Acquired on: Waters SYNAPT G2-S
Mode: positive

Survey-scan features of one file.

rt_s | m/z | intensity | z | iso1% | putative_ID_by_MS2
37 | 110.072 | 8.1e3 | - | - |
37 | 109.076 | 7.4e3 | - | - |
37 | 130.087 | 6.9e3 | - | - |
37 | 144.992 | 4.6e3 | - | - |
42 | 140.070 | 9.1e3 | - | - |
46 | 144.102 | 2.6e6 | 1 | 6 |
46 | 114.067 | 8.7e4 | - | - |
46 | 138.055 | 4.9e4 | - | - |
46 | 160.097 | 2.9e4 | 1 | 8 |
46 | 141.066 | 2.6e4 | - | - |
46 | 365.105 | 1.2e4 | - | - |
46 | 124.087 | 8.5e3 | - | - |
46 | 180.895 | 7.7e3 | - | - |
46 | 182.058 | 7.4e3 | - | - |
46 | 132.077 | 5.6e3 | - | - |
46 | 164.921 | 5.6e3 | - | - |
46 | 244.080 | 4.4e3 | - | - |
46 | 274.952 | 4.2e3 | - | - |
51 | 153.066 | 1.8e5 | - | - |
51 | 142.087 | 8.5e4 | - | - |
51 | 137.046 | 4.9e4 | - | - |
51 | 182.081 | 4.3e4 | - | - |
51 | 150.078 | 3.8e4 | - | - |
51 | 158.093 | 3.6e4 | - | - |
51 | 217.155 | 3.3e4 | - | - |
51 | 158.118 | 2.5e4 | - | - |
51 | 145.050 | 2.2e4 | - | - |
51 | 344.061 | 2.2e4 | - | - |
51 | 168.066 | 2.1e4 | - | - |
51 | 116.071 | 1.5e4 | - | - |
51 | 144.066 | 1.4e4 | - | - |
51 | 247.140 | 1.4e4 | - | - |
51 | 130.050 | 1.3e4 | - | - |
51 | 100.076 | 1.2e4 | - | - |
51 | 146.082 | 9.1e3 | - | - |
51 | 128.071 | 8.8e3 | - | - |
51 | 126.055 | 8.7e3 | - | - |
51 | 125.071 | 8.2e3 | - | - |
51 | 114.055 | 8.1e3 | - | - |
51 | 187.108 | 8.1e3 | - | - |
51 | 184.108 | 7.8e3 | - | - |
51 | 156.077 | 7.2e3 | - | - |
51 | 231.098 | 6.9e3 | - | - |
51 | 126.092 | 6.2e3 | - | - |
51 | 170.081 | 6.0e3 | - | - |
51 | 248.113 | 6.0e3 | - | - |
51 | 146.118 | 5.3e3 | - | - |
51 | 112.051 | 5.2e3 | - | - |
51 | 228.086 | 4.8e3 | - | - |
51 | 110.060 | 4.5e3 | - | - |
51 | 172.097 | 4.4e3 | - | - |
51 | 156.065 | 4.4e3 | - | - |
51 | 101.060 | 4.3e3 | - | - |
51 | 159.077 | 4.2e3 | - | - |
51 | 173.093 | 4.2e3 | - | - |
51 | 169.061 | 3.9e3 | - | - |
51 | 184.097 | 3.8e3 | - | - |
54 | 267.058 | 1.6e4 | - | - |
54 | 174.149 | 5.2e3 | - | - |
54 | 269.075 | 4.6e3 | - | - |
54 | 297.108 | 4.3e3 | - | - |
59 | 215.017 | 1.6e5 | 1 | 6 |
59 | 367.150 | 3.9e4 | 1 | 20 |
59 | 236.998 | 2.3e4 | - | - |
59 | 393.983 | 1.5e4 | - | - |
59 | 423.008 | 1.1e4 | - | - |
59 | 384.114 | 8.0e3 | 1 | 27 |
59 | 252.073 | 5.8e3 | - | - |
59 | 252.972 | 5.2e3 | - | - |
59 | 313.064 | 4.9e3 | - | - |
59 | 247.107 | 4.8e3 | - | - |
59 | 132.987 | 4.2e3 | - | - |
62 | 139.003 | 1.1e4 | - | - |
62 | 153.041 | 9.6e3 | - | - |
62 | 201.956 | 8.6e3 | - | - |
62 | 199.108 | 7.0e3 | - | - |
62 | 240.095 | 6.5e3 | - | - |
62 | 181.096 | 5.0e3 | - | - |
62 | 180.052 | 4.0e3 | - | - |
66 | 235.119 | 1.5e4 | - | - |
66 | 247.129 | 1.2e4 | 1 | 12 |
66 | 118.087 | 9.2e3 | - | - |
66 | 146.081 | 6.2e3 | - | - |
66 | 127.040 | 4.6e3 | - | - |
66 | 212.054 | 4.6e3 | - | - |
66 | 211.107 | 3.8e3 | - | - |
71 | 344.059 | 2.0e4 | 1 | 15 |
71 | 136.076 | 1.1e4 | - | - | C8H10NO+
71 | 268.970 | 7.4e3 | - | - |
74 | 241.155 | 4.5e4 | - | - |
74 | 262.038 | 1.3e4 | - | - |
74 | 274.103 | 7.9e3 | - | - |
74 | 270.095 | 5.4e3 | 1 | 16 |
74 | 204.063 | 4.8e3 | - | - |
74 | 253.116 | 4.7e3 | - | - |
74 | 306.002 | 4.4e3 | - | - |
74 | 256.093 | 4.1e3 | - | - |
79 | 170.093 | 1.6e4 | - | - |
79 | 245.160 | 1.3e4 | - | - |
79 | 136.062 | 8.2e3 | - | - |
79 | 268.104 | 7.8e3 | - | - |
79 | 129.055 | 6.0e3 | - | - |
79 | 267.134 | 4.5e3 | - | - |
79 | 238.960 | 4.1e3 | - | - |
82 | 136.040 | 3.3e4 | - | - |
82 | 154.050 | 1.1e4 | - | - |
82 | 330.059 | 7.0e3 | - | - |
82 | 326.087 | 4.5e3 | - | - |
82 | 121.065 | 3.8e3 | - | - |
87 | 153.066 | 2.4e5 | 1 | 7 |
87 | 174.124 | 1.2e5 | 1 | 9 |
87 | 181.050 | 5.7e3 | - | - |
87 | 110.061 | 5.4e3 | - | - |
87 | 144.066 | 4.5e3 | - | - |
87 | 341.047 | 4.4e3 | 1 | 15 |
87 | 173.079 | 4.1e3 | - | - |
87 | 104.071 | 3.7e3 | - | - |
91 | 120.081 | 5.0e4 | - | - |
91 | 182.067 | 4.0e4 | - | - |
91 | 168.064 | 1.5e4 | - | - |
91 | 166.050 | 1.0e4 | - | - |
91 | 230.113 | 6.8e3 | - | - |
91 | 184.060 | 6.3e3 | - | - |
94 | 343.063 | 7.8e4 | 1 | 12 |
94 | 276.144 | 3.3e4 | 1 | 13 |
94 | 257.113 | 2.2e4 | 1 | 14 | C11H17N2O5+
94 | 239.100 | 1.5e4 | - | - |
94 | 167.032 | 8.4e3 | - | - |
94 | 145.050 | 8.1e3 | - | - |
94 | 365.045 | 7.0e3 | - | - |
94 | 103.055 | 6.1e3 | - | - |
94 | 359.036 | 5.9e3 | - | - |
99 | 260.149 | 1.1e5 | - | - |
99 | 203.082 | 2.8e4 | 1 | 15 | C11H11N2O2+
99 | 221.092 | 1.5e4 | 1 | 11 |
99 | 175.087 | 1.4e4 | - | - |
99 | 130.066 | 7.5e3 | - | - |
99 | 155.082 | 6.8e3 | - | - |
99 | 157.077 | 6.3e3 | - | - |
99 | 158.060 | 5.7e3 | - | - |
99 | 312.130 | 4.2e3 | - | - |
102 | 180.088 | 5.6e4 | - | - |
102 | 150.092 | 1.8e4 | - | - |
102 | 249.085 | 1.3e4 | - | - |
102 | 194.104 | 1.0e4 | - | - |
107 | 290.160 | 2.8e5 | 1 | 13 |
107 | 167.057 | 1.3e5 | - | - | C6H7N4O2+
107 | 166.073 | 4.0e4 | - | - |
107 | 303.095 | 2.6e4 | - | - |
107 | 262.165 | 1.7e4 | - | - |
107 | 227.103 | 1.4e4 | - | - |
107 | 182.080 | 1.3e4 | - | - |
107 | 334.186 | 1.2e4 | - | - |
107 | 346.222 | 7.6e3 | - | - |
107 | 213.075 | 7.3e3 | - | - |
107 | 272.125 | 7.3e3 | - | - |
107 | 201.075 | 6.4e3 | - | - |
107 | 210.076 | 4.6e3 | - | - |
107 | 223.107 | 4.5e3 | - | - |
107 | 209.092 | 4.5e3 | - | - |
107 | 158.081 | 4.0e3 | - | - |
111 | 367.150 | 1.6e5 | - | - | C17H23N2O7+
111 | 302.160 | 1.3e5 | - | - |
111 | 120.081 | 7.9e4 | 1 | 8 | C8H10N+
111 | 242.100 | 5.4e4 | - | - |
111 | 181.098 | 3.0e4 | - | - |
111 | 118.087 | 2.1e4 | - | - |
111 | 184.097 | 1.8e4 | - | - |
111 | 211.108 | 1.7e4 | - | - |
111 | 127.040 | 1.5e4 | - | - |
111 | 247.108 | 1.5e4 | - | - |
111 | 250.093 | 1.4e4 | - | - |
111 | 169.097 | 1.3e4 | - | - |
111 | 253.117 | 1.0e4 | - | - |
111 | 103.055 | 8.9e3 | - | - |
111 | 401.141 | 8.5e3 | 1 | 21 |
111 | 166.050 | 8.4e3 | - | - |
111 | 245.097 | 7.9e3 | - | - |
111 | 124.040 | 7.0e3 | - | - |
111 | 170.081 | 6.5e3 | - | - |
111 | 251.101 | 6.2e3 | - | - |
111 | 192.065 | 5.4e3 | - | - |
111 | 256.118 | 5.1e3 | - | - |
111 | 178.087 | 4.9e3 | - | - |
111 | 137.046 | 4.9e3 | - | - |
111 | 226.069 | 4.2e3 | - | - |
111 | 254.139 | 3.9e3 | - | - |
111 | 285.144 | 3.9e3 | - | - |
111 | 288.088 | 3.7e3 | - | - |
111 | 156.078 | 3.7e3 | - | - |
115 | 232.154 | 5.2e5 | - | - |
115 | 175.123 | 1.3e5 | - | - | C11H15N2+
115 | 148.112 | 7.5e4 | - | - | C10H14N+
115 | 206.044 | 5.3e4 | - | - | C10H8NO4+
115 | 279.134 | 1.9e4 | - | - |
115 | 237.123 | 1.9e4 | - | - |
115 | 274.164 | 1.1e4 | - | - |
115 | 130.050 | 1.1e4 | - | - |
115 | 217.105 | 1.1e4 | - | - |
115 | 219.113 | 1.1e4 | - | - |
115 | 192.102 | 9.7e3 | - | - |
115 | 381.078 | 9.2e3 | - | - |
115 | 229.118 | 8.8e3 | - | - |
115 | 198.075 | 7.7e3 | - | - |
115 | 254.102 | 7.1e3 | - | - |
115 | 269.149 | 6.5e3 | - | - |
115 | 180.064 | 6.4e3 | - | - |
115 | 274.092 | 5.7e3 | - | - |
115 | 208.097 | 5.3e3 | - | - |
115 | 183.077 | 3.7e3 | - | - |
119 | 181.072 | 2.1e5 | - | - |
119 | 207.111 | 1.4e5 | - | - |
119 | 304.175 | 1.3e5 | - | - |
119 | 327.068 | 7.2e4 | - | - |
119 | 126.092 | 4.4e4 | - | - |
119 | 201.123 | 3.4e4 | - | - |
119 | 121.029 | 3.1e4 | - | - |
119 | 275.110 | 2.8e4 | - | - |
119 | 255.134 | 2.1e4 | - | - |
119 | 314.160 | 2.1e4 | - | - |
119 | 151.038 | 1.9e4 | - | - |
119 | 129.055 | 1.8e4 | - | - |
119 | 195.113 | 1.7e4 | - | - |
119 | 277.116 | 1.4e4 | - | - |
119 | 213.124 | 1.2e4 | - | - |
119 | 132.045 | 1.0e4 | - | - |
119 | 326.132 | 9.4e3 | - | - |
119 | 116.071 | 8.2e3 | - | - |
119 | 224.128 | 6.7e3 | - | - |
119 | 112.076 | 5.8e3 | - | - |
119 | 238.107 | 5.6e3 | - | - |
119 | 301.139 | 5.3e3 | - | - |
119 | 222.112 | 5.0e3 | - | - |
119 | 215.139 | 4.8e3 | - | - |
119 | 369.078 | 4.1e3 | - | - |
119 | 122.026 | 3.9e3 | - | - |
123 | 188.071 | 1.1e6 | - | - |
123 | 146.061 | 5.0e5 | - | - |
123 | 211.058 | 2.1e5 | - | - |
123 | 118.066 | 1.3e5 | - | - |
123 | 205.097 | 8.5e4 | - | - |
123 | 281.113 | 7.3e4 | - | - |
123 | 247.129 | 6.3e4 | - | - |
123 | 143.072 | 4.6e4 | - | - |
123 | 302.196 | 3.3e4 | 1 | 18 |
123 | 399.125 | 3.1e4 | 1 | 23 |
123 | 132.102 | 3.1e4 | - | - |
123 | 132.081 | 2.5e4 | - | - |
123 | 120.045 | 2.2e4 | - | - |
123 | 142.065 | 2.0e4 | - | - |
123 | 136.040 | 1.7e4 | - | - |
123 | 196.097 | 1.6e4 | - | - |
123 | 281.149 | 1.4e4 | - | - |
123 | 117.058 | 1.3e4 | - | - |
123 | 286.139 | 1.3e4 | - | - |
123 | 160.076 | 1.0e4 | - | - |
123 | 255.084 | 7.1e3 | - | - |
123 | 197.092 | 6.2e3 | - | - |
123 | 269.111 | 6.1e3 | - | - |
123 | 283.165 | 6.0e3 | - | - |
123 | 187.109 | 5.8e3 | - | - |
123 | 183.113 | 4.4e3 | - | - |
123 | 198.112 | 4.0e3 | - | - |
123 | 423.089 | 3.9e3 | - | - |
123 | 167.070 | 3.8e3 | - | - |
123 | 195.077 | 3.7e3 | - | - |
128 | 316.175 | 1.1e5 | - | - |
128 | 210.113 | 9.3e4 | - | - |
128 | 259.115 | 8.4e4 | - | - |
128 | 190.050 | 4.3e4 | - | - |
128 | 288.180 | 3.6e4 | - | - |
128 | 197.129 | 3.4e4 | - | - |
128 | 235.108 | 3.2e4 | - | - |
128 | 185.081 | 3.0e4 | - | - |
128 | 162.055 | 2.7e4 | - | - |
128 | 166.087 | 2.6e4 | - | - |
128 | 134.097 | 2.5e4 | - | - |
128 | 239.089 | 2.2e4 | - | - |
128 | 165.054 | 1.8e4 | - | - |
128 | 127.039 | 1.5e4 | - | - |
128 | 209.128 | 1.4e4 | - | - |
128 | 295.128 | 1.3e4 | - | - |
128 | 147.045 | 1.2e4 | - | - |
128 | 137.060 | 1.1e4 | - | - |
128 | 218.081 | 1.0e4 | - | - |
128 | 236.091 | 8.4e3 | - | - |
128 | 328.175 | 5.8e3 | - | - |
128 | 240.087 | 4.9e3 | - | - |
128 | 149.060 | 4.8e3 | - | - |
128 | 153.055 | 4.7e3 | - | - |
128 | 427.156 | 4.6e3 | - | - |
128 | 240.123 | 4.5e3 | - | - |
128 | 339.068 | 4.1e3 | - | - |
128 | 327.140 | 4.1e3 | - | - |
128 | 252.085 | 3.9e3 | - | - |
131 | 277.154 | 2.1e5 | - | - |
131 | 144.081 | 1.5e5 | - | - |
131 | 341.084 | 6.2e4 | - | - |
131 | 360.201 | 2.6e4 | - | - |
131 | 263.139 | 1.3e4 | - | - |
131 | 393.078 | 1.3e4 | - | - |
131 | 195.064 | 1.3e4 | - | - |
131 | 395.094 | 8.3e3 | - | - |
131 | 133.065 | 7.0e3 | - | - |
131 | 154.086 | 5.3e3 | - | - |
131 | 429.168 | 4.7e3 | - | - |
131 | 181.086 | 3.8e3 | - | - |
136 | 237.074 | 4.6e5 | - | - |
136 | 385.146 | 2.8e4 | 1 | 17 |
136 | 229.155 | 2.7e4 | - | - |
136 | 340.175 | 1.5e4 | 1 | 20 |
136 | 304.212 | 1.4e4 | - | - |
136 | 310.164 | 1.1e4 | - | - |
136 | 179.071 | 1.1e4 | - | - |
136 | 225.073 | 1.0e4 | - | - |
136 | 381.115 | 1.0e4 | - | - |
136 | 152.071 | 7.6e3 | - | - |
136 | 151.076 | 7.2e3 | - | - |
136 | 225.124 | 6.8e3 | - | - |
136 | 227.126 | 6.6e3 | - | - |
136 | 439.157 | 5.9e3 | - | - |
136 | 227.089 | 4.6e3 | - | - |
136 | 325.126 | 4.0e3 | - | - |
136 | 387.162 | 3.9e3 | - | - |
136 | 312.180 | 3.9e3 | - | - |
136 | 425.105 | 3.7e3 | - | - |
140 | 130.050 | 4.8e5 | - | - |
140 | 265.118 | 3.0e5 | 1 | 11 | C13H16N2O4 [M+H]+
140 | 243.134 | 9.7e4 | - | - |
140 | 248.092 | 8.2e4 | - | - |
140 | 129.066 | 6.4e4 | - | - |
140 | 136.076 | 6.3e4 | - | - |
140 | 330.191 | 5.1e4 | - | - |
140 | 247.108 | 4.6e4 | - | - |
140 | 147.077 | 3.8e4 | - | - |
140 | 220.060 | 3.1e4 | - | - |
140 | 126.092 | 2.4e4 | - | - |
140 | 226.108 | 1.7e4 | - | - |
140 | 263.102 | 1.4e4 | - | - |
140 | 220.097 | 1.2e4 | - | - |
140 | 134.060 | 9.5e3 | - | - |
140 | 423.162 | 9.3e3 | - | - |
140 | 175.087 | 9.1e3 | - | - |
140 | 207.065 | 9.0e3 | - | - |
140 | 174.055 | 6.7e3 | - | - |
140 | 401.141 | 6.5e3 | - | - |
140 | 172.097 | 4.9e3 | - | - |
144 | 287.100 | 4.9e5 | - | - |
144 | 118.066 | 3.1e5 | - | - |
144 | 202.048 | 1.6e5 | - | - |
144 | 272.093 | 1.1e5 | - | - |
144 | 279.134 | 5.9e4 | - | - |
144 | 177.055 | 4.5e4 | - | - |
144 | 251.139 | 3.0e4 | - | - |
144 | 397.110 | 2.8e4 | 1 | 19 |
144 | 145.029 | 2.7e4 | - | - |
144 | 148.113 | 2.3e4 | - | - |
144 | 311.121 | 2.2e4 | - | - |
144 | 219.113 | 2.1e4 | - | - |
144 | 192.103 | 1.8e4 | - | - |
144 | 123.044 | 1.6e4 | - | - |
144 | 303.073 | 1.5e4 | - | - |
144 | 261.123 | 9.2e3 | - | - |
144 | 300.180 | 8.7e3 | - | - |
144 | 293.100 | 7.9e3 | - | - |
144 | 385.110 | 7.8e3 | - | - |
144 | 467.188 | 3.7e3 | - | - |
148 | 383.131 | 2.0e4 | - | - |
148 | 196.095 | 1.9e4 | - | - |
148 | 221.079 | 1.4e4 | - | - |
148 | 342.190 | 1.1e4 | - | - |
148 | 326.196 | 1.0e4 | - | - |
148 | 229.104 | 9.1e3 | - | - |
148 | 309.141 | 8.7e3 | - | - |
148 | 332.076 | 7.5e3 | - | - |
148 | 158.060 | 5.7e3 | - | - |
148 | 223.059 | 5.3e3 | - | - |
148 | 167.107 | 4.5e3 | - | - |
148 | 179.107 | 4.1e3 | - | - |
148 | 284.111 | 4.0e3 | - | - |
148 | 183.101 | 3.7e3 | - | - |
152 | 283.115 | 8.6e4 | - | - |
152 | 130.066 | 4.4e4 | - | - |
152 | 425.177 | 1.3e4 | 1 | 25 |
152 | 318.227 | 1.2e4 | - | - |
152 | 350.087 | 1.1e4 | - | - |
152 | 285.130 | 9.0e3 | - | - |
152 | 223.095 | 7.3e3 | - | - |
152 | 427.193 | 4.5e3 | - | - |
152 | 191.143 | 4.4e3 | - | - |
156 | 302.196 | 1.4e5 | 1 | 16 |
156 | 239.089 | 1.5e4 | - | - |
156 | 316.211 | 7.8e3 | - | - |
156 | 199.021 | 7.3e3 | - | - |
156 | 367.136 | 6.1e3 | - | - |
156 | 479.116 | 6.1e3 | - | - |
156 | 223.144 | 4.8e3 | - | - |
156 | 269.136 | 4.5e3 | - | - |
156 | 263.089 | 4.1e3 | - | - |
156 | 245.080 | 4.0e3 | - | - |
